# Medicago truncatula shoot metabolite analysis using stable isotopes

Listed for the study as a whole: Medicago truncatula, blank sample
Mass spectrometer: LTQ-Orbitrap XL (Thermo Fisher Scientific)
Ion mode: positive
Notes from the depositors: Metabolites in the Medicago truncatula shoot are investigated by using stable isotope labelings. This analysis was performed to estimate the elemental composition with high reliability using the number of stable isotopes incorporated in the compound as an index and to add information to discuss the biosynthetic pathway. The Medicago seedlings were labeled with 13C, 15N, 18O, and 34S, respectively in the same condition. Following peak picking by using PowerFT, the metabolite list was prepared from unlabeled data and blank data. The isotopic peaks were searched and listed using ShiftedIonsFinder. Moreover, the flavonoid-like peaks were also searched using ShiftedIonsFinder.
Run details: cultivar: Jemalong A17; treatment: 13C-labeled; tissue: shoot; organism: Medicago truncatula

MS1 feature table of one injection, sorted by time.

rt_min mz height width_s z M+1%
24.08 237.070 1.2e5 9 - -
24.12 465.248 4.3e5 10 - -
24.12 430.211 4.1e5 10 - -
24.12 466.251 3.9e5 10 - -
24.12 464.245 3.7e5 10 - -
24.12 431.214 3.5e5 10 - -
24.12 429.207 3.5e5 10 - -
24.12 467.255 3.0e5 10 - -
24.12 432.218 2.8e5 10 - -
24.12 463.241 2.4e5 10 - -
24.12 428.204 2.1e5 10 - -
24.12 468.258 1.5e5 10 1 30
24.12 433.221 1.5e5 9 1 28
24.12 462.238 1.4e5 10 - -
24.12 470.203 1.3e5 10 - -
24.12 427.201 1.3e5 9 - -
24.16 565.225 1.9e5 8 - -
24.16 564.221 1.6e5 8 - -
24.16 563.218 1.4e5 8 - -
24.16 567.231 1.2e5 8 - -
24.16 566.228 1.2e5 8 - -
24.19 328.224 4.0e5 9 - -
24.19 329.227 3.3e5 9 - -
24.19 105.091 2.6e5 9 - -
24.19 161.154 2.6e5 9 - -
24.19 327.220 2.5e5 9 - -
24.19 272.161 2.0e5 9 - -
24.19 273.164 1.9e5 9 - -
24.19 271.158 1.4e5 9 - -
24.22 303.138 5.0e5 9 - -
24.22 302.135 4.2e5 9 - -
24.22 304.142 3.9e5 9 - -
24.22 301.131 3.1e5 9 - -
24.22 314.083 2.2e5 9 - -
24.22 316.090 2.1e5 9 1 14
24.22 585.270 2.0e5 7 - -
24.22 300.128 1.8e5 9 - -
24.22 586.273 1.7e5 9 - -
24.22 305.145 1.7e5 9 - -
24.22 584.267 1.7e5 7 - -
